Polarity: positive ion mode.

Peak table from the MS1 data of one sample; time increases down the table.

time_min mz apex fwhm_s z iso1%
0.08 160.995 8.7e0 5 - -
0.08 149.949 7.1e0 4 - -
0.08 100.510 6.1e0 3 - -
0.09 112.959 1.0e1 2 - -
0.10 130.972 3.5e1 4 - -
0.10 155.006 3.4e1 8 - -
0.13 138.979 5.1e0 5 - -
0.14 135.949 1.5e1 5 - -
0.15 142.960 1.7e1 11 - -
0.18 160.997 9.3e0 2 - -
0.19 185.989 2.0e1 4 - -
0.19 140.962 1.0e1 4 - -
0.20 142.965 2.1e1 4 - -
0.20 201.016 1.4e1 5 - -
0.21 155.009 3.3e1 7 - -
0.23 201.009 1.5e1 5 - -
0.25 145.936 2.5e1 3 - -
0.26 112.955 5.3e0 4 - -
0.27 102.093 1.9e1 10 - -
0.28 241.894 1.7e1 7 - -
0.28 107.956 1.2e1 6 - -
0.28 160.993 1.1e1 4 - -
0.29 128.957 3.1e1 18 - -
0.30 111.026 5.1e0 7 - -
0.32 185.990 1.8e1 5 - -
0.33 139.969 2.1e1 11 - -
0.34 114.968 9.1e0 5 - -
0.34 115.969 5.9e0 6 - -
0.35 143.965 2.9e1 20 - -
0.35 201.012 1.4e1 7 - -
0.35 107.950 7.1e0 5 - -
0.36 140.997 7.1e0 4 - -
0.36 139.022 5.1e0 3 - -
0.39 118.947 1.4e1 8 - -
0.40 145.930 1.3e1 5 - -
0.41 107.069 6.8e0 4 - -
0.41 102.014 5.1e0 4 - -
0.42 155.004 2.6e1 3 - -
0.42 186.960 2.2e1 8 - -
0.42 174.043 5.1e0 10 - -
0.43 182.970 1.5e1 4 - -
0.43 144.966 1.0e1 4 - -
0.44 201.018 1.4e1 4 - -
0.46 102.095 1.8e1 9 - -
0.47 258.888 1.0e1 4 - -
0.49 155.009 2.8e1 3 - -
0.50 140.997 7.9e0 5 - -
0.51 107.075 6.1e0 5 - -
0.55 186.964 2.0e1 4 - -
0.56 160.987 1.4e1 3 - -
0.57 101.967 7.2e0 4 - -
0.58 143.962 3.1e1 12 - -
0.58 128.959 2.5e1 13 - -
0.58 115.966 9.5e0 7 - -
0.58 145.939 2.5e1 6 - -
0.59 130.969 2.7e1 7 - -
0.59 186.960 2.0e1 11 - -
0.59 118.948 1.4e1 7 - -
0.60 131.935 6.1e0 4 - -
0.63 184.985 8.3e0 4 - -
0.63 179.080 6.1e0 5 - -
0.64 139.967 1.6e1 5 - -
0.65 160.994 1.0e1 4 - -
0.65 275.890 4.6e0 6 - -
0.66 142.965 1.7e1 10 - -
0.68 107.956 9.1e0 5 - -
0.69 117.941 2.1e1 12 - -
0.69 646.835 1.9e1 4 - -
0.70 753.856 3.0e1 3 - -
0.70 370.877 1.3e1 4 - -
0.71 556.866 4.3e1 3 - -
0.71 701.792 3.9e1 3 - -
0.71 442.884 3.9e1 4 - -
0.71 263.942 3.6e1 4 - -
0.71 529.868 3.4e1 4 - -
0.71 133.006 2.8e1 3 - -
0.71 242.005 2.4e1 3 - -
0.71 156.018 1.7e1 3 - -
0.71 110.311 1.5e1 2 - -
0.72 110.266 3.3e1 3 - -
0.72 871.809 2.2e1 4 - -
0.72 475.781 2.1e1 3 - -
0.72 870.845 1.9e1 3 - -
0.72 116.991 1.7e1 4 - -
0.72 368.878 1.2e1 4 - -
0.73 105.007 3.8e1 4 - -
0.85 259.122 2.6e1 2 - -
0.86 127.044 3.3e1 4 - -
0.87 169.060 2.9e1 2 - -
0.93 462.188 3.4e1 4 - -
0.94 652.239 3.4e1 3 - -
0.95 115.042 4.1e1 4 - -
0.95 514.133 3.7e1 3 - -
0.95 1190.420 2.5e1 3 - -
0.95 1050.346 2.1e1 2 - -
0.96 134.050 3.8e1 5 - -
0.96 414.051 3.3e1 2 - -
0.96 1543.372 2.8e1 4 - -
0.96 136.065 2.8e1 3 - -
0.96 526.161 2.1e1 3 - -
0.96 475.183 1.6e1 5 - -
0.98 531.071 3.7e1 4 - -
0.98 843.141 3.6e1 3 - -
0.98 1201.225 2.6e1 2 - -
0.98 306.011 2.5e1 3 - -
0.99 501.038 4.1e1 4 - -
1.00 533.073 2.6e1 6 - -
1.01 291.016 1.6e1 5 - -
1.01 630.953 9.1e0 5 - -
1.01 134.052 2.1e1 5 - -
1.01 433.029 1.4e1 6 - -
1.01 973.071 9.4e0 4 - -
1.02 264.030 1.7e1 4 - -
1.03 494.016 2.6e1 3 - -
1.04 265.012 2.4e1 4 - -
1.05 348.075 3.4e1 4 - -
1.05 141.966 1.9e1 6 - -
1.05 248.058 1.5e1 4 - -
1.05 184.078 1.1e1 5 - -
1.05 210.946 1.1e1 7 - -
1.06 185.013 4.1e1 6 - -
1.06 102.096 1.5e1 7 - -
1.06 116.074 8.1e0 3 - -
1.07 101.021 8.1e0 6 - -
1.07 133.058 7.1e0 3 - -
1.07 396.039 2.9e1 6 - -
1.07 115.038 1.6e1 6 - -
1.08 215.016 1.2e1 3 - -
1.08 349.998 8.1e0 3 - -
1.09 348.081 3.3e1 5 - -
1.10 159.952 1.0e1 4 - -
1.10 128.955 1.0e1 5 - -
1.11 277.036 4.2e1 6 - -
1.11 147.077 2.1e1 7 - -
1.11 177.962 7.1e0 2 - -
1.11 174.889 5.1e0 3 - -
1.12 189.041 2.1e1 4 - -
1.12 322.972 4.3e1 4 - -
1.12 205.953 2.9e1 4 - -
1.12 451.056 7.1e0 5 - -
1.12 129.013 4.7e0 5 - -
1.13 362.003 2.3e1 5 - -
1.13 333.967 1.3e1 6 - -
1.13 297.107 6.1e0 3 - -
1.13 465.062 6.1e0 3 - -
1.14 363.005 4.2e1 4 - -
1.14 128.035 8.6e0 4 - -
1.15 139.040 1.8e1 5 - -
1.17 130.055 2.5e1 4 - -
1.17 127.045 1.6e1 11 - -
1.17 158.967 1.4e1 2 - -
1.18 189.037 1.3e1 8 - -
1.18 107.073 8.1e0 5 - -
1.18 113.967 2.7e1 6 - -
1.18 155.008 1.8e1 4 - -
1.19 121.128 5.1e0 7 - -
1.20 277.042 2.5e1 3 - -
1.23 102.095 1.7e1 7 - -
1.23 186.963 7.1e0 5 - -
1.23 169.018 7.1e0 3 - -
1.26 143.037 1.1e1 4 - -
1.26 142.966 1.1e1 4 - -
1.27 396.042 2.3e1 3 - -
1.27 111.041 8.1e0 4 - -
1.29 233.981 1.0e1 3 - -
1.29 145.969 2.4e1 4 - -
1.30 157.015 1.7e1 3 - -
1.30 124.040 1.1e1 5 - -
1.31 136.066 3.4e1 4 - -
1.31 101.021 6.4e0 7 - -
1.32 161.094 4.3e1 5 - -
1.32 124.046 9.1e0 4 - -
1.32 210.950 6.1e0 5 - -
1.33 495.018 1.0e1 4 - -
1.34 148.064 2.3e1 7 - -
1.34 392.001 8.1e0 3 - -
1.34 357.941 6.1e0 4 - -
1.36 322.087 2.6e1 3 - -
1.36 113.026 2.3e1 5 - -
1.36 128.954 2.1e1 6 - -
1.38 314.977 8.1e0 6 - -
1.38 107.075 6.1e0 4 - -
1.39 189.046 1.7e1 3 - -
1.39 125.030 1.6e1 5 - -
1.39 285.965 1.5e1 3 - -
1.39 115.044 1.0e1 3 - -
1.39 201.010 8.1e0 5 - -
1.39 448.961 6.1e0 3 - -
1.40 139.978 1.0e1 5 - -
1.40 601.094 5.1e0 4 - -
1.40 222.067 1.7e1 3 - -
1.40 643.146 1.1e1 4 - -
1.40 118.092 6.3e0 5 - -
1.41 231.021 1.7e1 3 - -
1.41 433.948 9.1e0 5 - -
1.42 104.058 3.0e1 5 - -
1.42 396.061 5.1e0 3 - -
1.43 128.958 1.9e1 4 - -
1.43 358.965 5.1e0 5 - -
1.45 185.007 3.0e1 4 - -
1.45 102.095 1.7e1 7 - -
1.45 101.029 8.1e0 4 - -
1.45 152.064 1.2e1 4 - -
1.46 139.966 7.6e0 4 - -
1.48 147.078 9.5e0 6 - -
1.49 123.011 1.3e1 4 - -
1.50 148.066 1.6e1 6 - -
1.51 391.992 3.8e1 4 - -
1.51 435.983 3.6e1 2 - -
1.51 409.025 3.2e1 4 - -
1.51 104.109 1.5e1 7 - -
1.51 131.026 5.1e0 4 - -
1.51 322.594 3.2e1 5 - -
1.51 263.963 3.0e1 5 - -
1.51 683.927 2.2e1 4 - -
1.51 385.090 1.0e1 5 - -
1.51 589.065 9.5e0 5 - -
1.51 116.072 9.1e0 2 - -
1.51 247.044 8.1e0 4 - -
1.53 229.158 4.2e1 5 - -
1.54 175.115 1.3e1 5 - -
1.55 187.111 1.2e1 3 - -
1.55 203.056 7.0e0 4 - -
1.56 128.955 2.8e1 3 - -
1.57 155.009 2.4e1 5 - -
1.58 115.967 6.1e0 2 - -
1.59 130.050 3.6e1 6 - -
1.60 102.094 2.0e1 11 - -
1.61 170.083 1.1e1 5 - -
1.61 140.964 1.0e1 2 - -
1.61 365.114 7.1e0 8 - -
1.61 107.075 5.6e0 4 - -
1.61 158.002 5.5e0 6 - -
1.61 117.933 5.1e0 3 - -
1.62 211.971 1.9e1 2 - -
1.62 130.968 1.7e1 6 - -
1.62 170.088 9.1e0 4 - -
1.62 107.071 5.1e0 4 - -
1.63 361.956 5.1e0 3 - -
1.64 228.968 2.2e1 6 - -
1.64 112.962 6.8e0 3 - -
1.64 115.967 6.1e0 4 - -
1.67 139.006 2.6e1 11 - -
1.68 201.011 1.2e1 5 - -
1.68 160.113 6.1e0 5 - -
1.69 182.085 1.8e1 7 - -
1.69 104.110 1.3e1 6 - -
1.69 259.965 6.1e0 4 - -
1.70 143.961 2.4e1 6 - -
1.72 166.062 2.5e1 7 - -
1.72 322.587 2.5e1 3 - -
1.72 241.888 7.1e0 5 - -
1.73 147.043 1.1e1 4 - -
1.73 291.964 6.1e0 6 - -
1.73 161.051 5.1e0 4 - -
1.74 308.112 5.1e0 4 - -
1.75 155.006 3.3e1 4 - -
1.76 156.020 7.1e0 5 - -
1.78 127.033 4.6e0 5 - -
1.78 118.947 7.1e0 6 - -
1.78 515.131 7.1e0 5 - -
1.80 117.939 1.2e1 9 - -
1.80 190.074 9.7e0 4 - -
1.80 364.076 8.1e0 5 - -
1.81 130.967 2.1e1 7 - -
1.82 257.562 9.1e0 2 - -
1.83 102.092 1.6e1 9 - -
1.83 290.576 1.0e1 7 - -
1.83 114.054 7.1e0 3 - -
1.83 153.083 1.1e1 3 - -
1.83 115.050 8.1e0 6 - -
1.88 269.563 1.6e1 3 - -
1.88 467.085 6.1e0 3 - -
1.89 152.061 3.5e1 3 - -
1.89 189.959 2.5e1 3 - -
1.89 145.012 1.7e1 6 - -
1.89 115.967 9.5e0 9 - -
1.89 148.058 8.1e0 4 - -
1.89 113.042 6.1e0 2 - -
1.91 241.159 4.1e1 5 - -
1.92 102.097 2.2e1 7 - -
1.93 145.938 1.4e1 4 - -
1.93 104.108 6.1e0 4 - -
1.93 220.056 5.1e0 5 - -
1.94 159.032 2.7e1 5 - -
1.94 308.093 2.0e1 5 - -
1.94 157.051 9.1e0 4 - -
1.94 183.080 5.1e0 6 - -
1.95 139.008 7.1e0 4 - -
1.96 349.082 3.0e1 3 - -
1.97 117.941 1.0e1 5 - -
1.98 201.011 1.0e1 5 - -
2.01 193.924 1.0e1 5 - -
2.02 143.959 1.5e1 8 - -
2.02 114.978 1.0e1 5 - -
2.02 112.019 6.2e0 4 - -
2.03 156.013 6.1e0 6 - -
2.04 116.073 2.7e1 4 - -
2.04 258.150 2.5e1 4 - -
2.04 193.128 9.1e0 5 - -
2.05 284.101 4.0e1 2 - -
2.05 135.946 5.1e0 3 - -
2.07 111.024 1.2e1 5 - -
2.07 186.077 1.1e1 4 - -
2.08 155.007 3.2e1 7 - -
2.09 112.965 9.1e0 5 - -
2.10 102.093 1.9e1 9 - -
2.10 131.931 4.6e0 5 - -
2.11 142.995 5.8e0 3 - -
2.11 130.970 2.8e1 16 - -
2.11 139.021 9.1e0 4 - -
2.11 158.001 7.5e0 6 - -
2.11 145.965 7.1e0 6 - -
2.15 322.094 1.2e1 5 - -
2.16 303.897 5.1e0 3 - -
2.16 132.102 1.2e1 3 - -
2.16 107.075 6.1e0 6 - -
2.18 111.020 1.9e1 3 - -
2.19 112.023 7.1e0 4 - -
2.19 169.974 6.1e0 3 - -
2.20 186.963 2.6e1 3 - -
2.21 203.089 1.6e1 3 - -
2.21 110.019 6.1e0 5 - -
2.22 128.954 3.3e1 17 - -
2.22 111.022 1.8e1 6 - -
2.24 114.973 1.0e1 4 - -
2.25 159.976 1.1e1 3 - -
2.26 184.982 6.2e0 7 - -
2.27 155.006 3.7e1 14 - -
2.27 307.075 1.6e1 4 - -
2.27 203.142 3.2e1 3 - -
2.28 201.012 2.2e1 4 - -
2.28 239.103 1.2e1 2 - -
2.30 322.098 6.7e0 3 - -
2.30 120.087 6.1e0 5 - -
2.33 388.224 1.8e1 4 - -
2.33 141.056 8.1e0 5 - -
2.33 100.508 6.1e0 4 - -
2.35 112.018 8.1e0 4 - -
2.35 185.947 6.2e0 6 - -
2.36 111.984 1.3e1 5 - -
2.37 374.113 2.6e1 2 - -
2.37 132.100 6.1e0 3 - -
2.38 203.057 6.1e0 3 - -
2.38 102.095 2.0e1 7 - -
2.38 186.960 1.9e1 4 - -
2.39 130.973 3.8e1 8 - -
2.39 155.003 2.8e1 8 - -
2.39 114.976 1.4e1 5 - -
2.40 245.001 6.1e0 5 - -
2.40 110.020 5.1e0 8 - -
2.40 120.082 4.8e0 6 - -
2.41 182.999 7.1e0 4 - -
2.42 143.961 1.1e1 3 - -
2.43 121.084 1.0e1 3 - -
2.43 300.174 7.1e0 3 - -
2.44 305.128 2.0e1 3 - -
2.44 136.067 6.1e0 4 - -
2.45 115.967 1.8e1 6 - -
2.45 158.007 1.2e1 6 - -
2.45 147.971 5.1e0 4 - -
2.46 375.206 6.1e0 4 - -
2.47 112.021 1.1e1 6 - -
2.47 114.981 1.1e1 5 - -
2.48 128.955 4.0e1 33 - -
2.48 145.932 8.1e0 5 - -
2.49 143.964 1.0e1 6 - -
2.49 110.019 7.1e0 3 - -
2.50 100.513 9.1e0 3 - -
2.51 102.093 2.0e1 14 - -
2.52 233.991 1.1e1 4 - -
2.52 142.971 9.1e0 5 - -
2.52 100.509 8.1e0 6 - -
2.53 219.968 3.9e1 3 - -
2.54 130.013 6.1e0 4 - -
2.55 303.901 8.1e0 3 - -
2.55 149.064 3.1e1 2 - -
2.55 103.056 2.1e1 3 - -
2.55 139.989 6.4e0 4 - -
2.56 153.004 5.1e0 4 - -
2.57 111.024 1.7e1 5 - -
2.58 185.993 1.5e1 4 - -
2.58 112.015 8.1e0 6 - -
2.58 110.024 5.3e0 3 - -
2.59 115.963 1.1e1 4 - -
2.60 179.076 1.9e1 2 - -
2.60 201.011 1.8e1 5 - -
2.60 145.931 1.3e1 6 - -
2.60 155.002 3.2e1 7 - -
2.60 140.956 6.1e0 5 - -
2.61 158.003 7.6e0 6 - -
2.63 110.024 5.3e0 2 - -
2.64 111.018 2.2e1 5 - -
2.66 157.140 1.1e1 3 - -
2.66 140.962 8.2e0 4 - -
2.66 114.982 8.1e0 5 - -
2.66 117.971 5.3e0 5 - -
2.66 382.180 1.4e1 3 - -
2.66 422.181 1.2e1 5 - -
2.66 142.969 5.6e0 3 - -
